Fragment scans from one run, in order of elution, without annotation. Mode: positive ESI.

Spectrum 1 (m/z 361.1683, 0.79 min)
> 86.0972: 0.474
> 90.9800: 0.439
> 97.0775: 0.456
> 110.0706: 0.526
> 116.0692: 0.456
> 128.0815: 0.983
> 130.1225: 0.667
> 131.1171: 0.509
> 131.9736: 0.509
> 133.1016: 0.526
> 146.0694: 0.597
> 152.0306: 0.526
> 158.8105: 0.579
> 161.0974: 0.509
> 195.1259: 0.632
> 197.0780: 0.456
> 209.0871: 0.439
> 213.1613: 0.562
> 214.0781: 0.439
> 215.1225: 0.579
> 215.1468: 0.930
> 230.1169: 1.000
> 242.0340: 0.492
> 242.1177: 0.579
> 242.1520: 0.895
> 249.1149: 0.860
> 254.1154: 0.544
> 283.1246: 0.509
> 284.1107: 0.421
> 289.1545: 0.526
> 292.1320: 0.492
> 298.1190: 0.492
> 303.1222: 0.421
> 306.1567: 0.667
> 326.1357: 0.790
> 334.0631: 0.439

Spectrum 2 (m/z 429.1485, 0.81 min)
> 154.0433: 0.056
> 156.0768: 0.072
> 169.0827: 0.066
> 175.0780: 0.090
> 186.0592: 0.064
> 189.1195: 0.056
> 199.0904: 0.066
> 200.0610: 0.049
> 206.0972: 0.064
> 208.7848: 0.110
> 223.1079: 0.064
> 225.1066: 0.082
> 225.8051: 0.072
> 226.0116: 0.090
> 226.0683: 1.000
> 227.0738: 0.113
> 229.0818: 0.074
> 229.1441: 0.061
> 235.1070: 0.082
> 244.0271: 0.056
> 255.1036: 0.051
> 268.0897: 0.066
> 271.0750: 0.054
> 283.1614: 0.056
> 287.0722: 0.061
> 288.1191: 0.087
> 292.0741: 0.061
> 297.1707: 0.051
> 393.0923: 0.049
> 410.1247: 0.051
> 411.2466: 0.092
> 414.2446: 0.084
> 427.1560: 0.051
> 427.2506: 0.064
> 427.3330: 0.069
> 429.1545: 0.092

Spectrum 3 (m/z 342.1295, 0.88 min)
> 109.0392: 0.177
> 110.0432: 0.199
> 110.0696: 0.452
> 113.0699: 0.167
> 127.0489: 0.134
> 141.0916: 0.167
> 155.0904: 0.151
> 156.0801: 0.258
> 156.1089: 0.177
> 162.0566: 0.183
> 182.0819: 0.161
> 187.0615: 0.210
> 187.0927: 0.204
> 190.0681: 0.188
> 191.1183: 0.167
> 203.0662: 0.124
> 206.0918: 0.269
> 224.1064: 0.253
> 226.1534: 0.124
> 228.0949: 0.242
> 229.1659: 0.134
> 234.0971: 0.129
> 252.1053: 0.215
> 261.0989: 0.124
> 268.0861: 0.129
> 270.1115: 0.134
> 271.1206: 0.188
> 272.1721: 0.253
> 276.9490: 0.167
> 283.1812: 0.194
> 296.1213: 0.199
> 306.1075: 0.140
> 323.2250: 0.124
> 324.1236: 0.167
> 340.1879: 0.172
> 342.1300: 1.000

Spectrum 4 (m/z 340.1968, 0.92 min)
> 84.0800: 0.108
> 109.0390: 0.128
> 110.0453: 0.098
> 115.0393: 0.115
> 127.0503: 0.111
> 129.1028: 0.118
> 133.1037: 0.104
> 149.0566: 0.118
> 155.0889: 0.128
> 156.0765: 0.151
> 157.0807: 0.108
> 163.0747: 0.192
> 163.1561: 0.108
> 181.0710: 0.104
> 195.0671: 0.111
> 197.0860: 0.098
> 206.0874: 0.313
> 210.9828: 0.111
> 211.1304: 0.128
> 221.0598: 0.104
> 224.0991: 0.178
> 226.1563: 0.125
> 228.0577: 0.098
> 228.0959: 0.175
> 236.1215: 0.111
> 245.0730: 0.111
> 249.1615: 0.104
> 252.1058: 0.145
> 270.1103: 0.104
> 272.1747: 0.175
> 274.1752: 0.125
> 276.1309: 0.101
> 281.1170: 0.098
> 296.1224: 0.128
> 324.1186: 0.320
> 340.1986: 1.000

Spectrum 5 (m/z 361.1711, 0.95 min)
> 128.0766: 0.131
> 154.0503: 0.131
> 158.0906: 0.153
> 163.0720: 0.153
> 164.0781: 0.115
> 165.0847: 0.142
> 167.0685: 0.191
> 173.0361: 0.153
> 179.9569: 0.131
> 181.0713: 0.202
> 185.0387: 0.131
> 185.1038: 0.202
> 186.0832: 0.131
> 212.0908: 0.273
> 213.1025: 0.158
> 213.1606: 0.175
> 224.0245: 0.153
> 225.9841: 0.115
> 226.0771: 0.191
> 227.0675: 0.126
> 230.1192: 0.219
> 231.1112: 0.202
> 233.0771: 0.131
> 244.9918: 0.109
> 247.1279: 0.158
> 290.1535: 0.120
> 292.7919: 0.109
> 297.1836: 0.131
> 302.1204: 0.175
> 316.1141: 0.148
> 320.9836: 0.131
> 327.1425: 0.120
> 341.1277: 0.115
> 345.1215: 0.175
> 346.1706: 0.120
> 361.1718: 1.000

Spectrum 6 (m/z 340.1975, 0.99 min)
> 84.0817: 0.082
> 110.0716: 0.151
> 112.0766: 0.082
> 126.0651: 0.110
> 129.1020: 0.128
> 136.0605: 0.107
> 148.0636: 0.077
> 161.0968: 0.077
> 163.0769: 0.128
> 168.1331: 0.102
> 175.0984: 0.090
> 175.1221: 0.084
> 181.0714: 0.151
> 187.0595: 0.074
> 206.0891: 0.102
> 209.0719: 0.092
> 213.0238: 0.074
> 226.1523: 0.194
> 228.0952: 0.120
> 249.1642: 0.110
> 252.0910: 0.102
> 254.1716: 0.102
> 255.1468: 0.118
> 256.1434: 0.077
> 272.1716: 0.251
> 273.1725: 0.077
> 274.1748: 0.084
> 279.2265: 0.079
> 296.1349: 0.102
> 311.1411: 0.077
> 321.1760: 0.087
> 324.1152: 0.087
> 338.1692: 0.084
> 338.2058: 0.077
> 338.2681: 0.113
> 340.1984: 1.000

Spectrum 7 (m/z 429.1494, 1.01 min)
> 129.1063: 0.114
> 142.0485: 0.135
> 162.0892: 0.131
> 181.0430: 0.118
> 181.0725: 0.094
> 186.0830: 0.110
> 199.0981: 0.102
> 204.0858: 0.106
> 209.0805: 0.147
> 211.0027: 0.106
> 224.0898: 0.180
> 224.9940: 0.090
> 225.1140: 0.098
> 226.0668: 1.000
> 226.0982: 0.106
> 227.0730: 0.253
> 228.0693: 0.118
> 229.0809: 0.094
> 229.1526: 0.176
> 251.0855: 0.106
> 253.1471: 0.106
> 253.9653: 0.098
> 255.0840: 0.106
> 272.1753: 0.098
> 283.1336: 0.131
> 284.6872: 0.102
> 295.1202: 0.122
> 324.1451: 0.094
> 339.1331: 0.094
> 340.2011: 0.127
> 358.1512: 0.102
> 365.0547: 0.106
> 370.1903: 0.122
> 386.2076: 0.106
> 405.0974: 0.106
> 412.1179: 0.094

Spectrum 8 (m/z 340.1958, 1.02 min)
> 109.0258: 0.168
> 109.0316: 0.159
> 110.0410: 0.125
> 110.0577: 0.139
> 110.0734: 0.168
> 125.0588: 0.163
> 127.0510: 0.178
> 129.1068: 0.149
> 130.1085: 0.202
> 155.0799: 0.130
> 156.0714: 0.144
> 159.0762: 0.139
> 163.0758: 0.221
> 165.0540: 0.130
> 169.0461: 0.154
> 175.1207: 0.260
> 181.0739: 0.149
> 188.0880: 0.149
> 194.0807: 0.159
> 197.1278: 0.163
> 204.0974: 0.139
> 205.0858: 0.130
> 207.0956: 0.231
> 226.1571: 0.490
> 228.0996: 0.240
> 235.1186: 0.192
> 256.1505: 0.178
> 269.1628: 0.135
> 272.1693: 0.596
> 273.1743: 0.130
> 281.1435: 0.183
> 303.0208: 0.139
> 325.0890: 0.130
> 328.8665: 0.149
> 338.1878: 0.154
> 340.1974: 1.000

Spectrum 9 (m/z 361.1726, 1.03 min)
> 86.0618: 0.273
> 86.1006: 0.237
> 118.0987: 0.201
> 128.0699: 0.295
> 130.0517: 0.180
> 132.0877: 0.223
> 144.0231: 0.201
> 148.0638: 0.194
> 158.9883: 0.223
> 166.0815: 0.273
> 171.1160: 0.194
> 181.0714: 0.324
> 187.1006: 0.209
> 196.0654: 0.295
> 203.0205: 0.194
> 209.0893: 0.209
> 211.1099: 0.194
> 213.1461: 0.187
> 226.0713: 0.381
> 227.0685: 0.230
> 229.1164: 0.223
> 230.1041: 0.201
> 234.0968: 0.187
> 240.0792: 0.209
> 247.1222: 0.201
> 248.0999: 0.209
> 265.1105: 0.216
> 289.1649: 0.230
> 290.1671: 0.237
> 293.0577: 0.259
> 296.1374: 0.223
> 317.1169: 0.259
> 319.1131: 0.194
> 332.1829: 0.230
> 333.0966: 0.201
> 361.1715: 1.000

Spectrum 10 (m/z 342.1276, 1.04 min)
> 109.0383: 0.344
> 110.0493: 0.127
> 110.0890: 0.145
> 127.0981: 0.145
> 130.0971: 0.136
> 140.0760: 0.113
> 152.1456: 0.158
> 163.0440: 0.131
> 163.0750: 0.167
> 165.0821: 0.167
> 166.1200: 0.127
> 176.0987: 0.122
> 188.0907: 0.213
> 199.0533: 0.118
> 199.0899: 0.145
> 202.0399: 0.113
> 206.0939: 0.172
> 208.0970: 0.127
> 209.0519: 0.127
> 212.1355: 0.136
> 220.2815: 0.122
> 237.0433: 0.127
> 249.1614: 0.299
> 252.0962: 0.235
> 254.0575: 0.149
> 261.1339: 0.127
> 270.1242: 0.113
> 272.1671: 0.253
> 285.0874: 0.118
> 289.1232: 0.122
> 296.1511: 0.127
> 324.1154: 0.190
> 326.0663: 0.154
> 332.1212: 0.122
> 340.1967: 0.552
> 342.1275: 1.000

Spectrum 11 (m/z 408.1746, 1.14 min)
> 95.0648: 0.075
> 144.0710: 0.047
> 146.0581: 0.089
> 162.0767: 0.061
> 183.0935: 0.061
> 187.1093: 0.067
> 188.0715: 0.553
> 189.0719: 0.064
> 205.0574: 0.067
> 205.0972: 1.000
> 206.0993: 0.217
> 207.0671: 0.114
> 207.1077: 0.172
> 208.1144: 0.075
> 211.1187: 0.100
> 220.9916: 0.056
> 223.1075: 0.050
> 225.0719: 0.086
> 225.1497: 0.111
> 226.0755: 0.072
> 227.0692: 0.064
> 233.0803: 0.061
> 245.1153: 0.075
> 247.0911: 0.083
> 251.0940: 0.069
> 251.1332: 0.050
> 253.1380: 0.069
> 255.2590: 0.075
> 266.0810: 0.075
> 267.1313: 0.056
> 345.1007: 0.047
> 363.1059: 0.061
> 370.1372: 0.056
> 373.0471: 0.056
> 388.0498: 0.067
> 390.8992: 0.083

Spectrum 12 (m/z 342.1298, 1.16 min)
> 81.0293: 0.186
> 109.0404: 0.302
> 153.0508: 0.217
> 157.0874: 0.256
> 158.0829: 0.202
> 163.0778: 0.147
> 173.0936: 0.186
> 175.0668: 0.163
> 181.0832: 0.140
> 184.0592: 0.171
> 185.1334: 0.132
> 201.1208: 0.202
> 206.0965: 0.171
> 207.0983: 0.163
> 208.0509: 0.194
> 212.0860: 0.186
> 224.0988: 0.248
> 226.0647: 0.163
> 228.0844: 0.264
> 228.1325: 0.163
> 229.1232: 0.132
> 242.0145: 0.140
> 244.1320: 0.264
> 246.0244: 0.147
> 252.0963: 0.171
> 253.1123: 0.178
> 269.0254: 0.217
> 279.0901: 0.178
> 287.1420: 0.171
> 291.2058: 0.147
> 296.1201: 0.093
> 301.0409: 0.178
> 313.1290: 0.109
> 323.0811: 0.279
> 324.1174: 0.302
> 342.1287: 1.000

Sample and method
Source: Homo sapiens
MS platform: maXis
This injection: clinical group: healthy; method: reverse phase C18, positive ESI, Maxis Impact II; material: skin swab, upper back; time: Week 8
Dataset: Lululemon clothes study
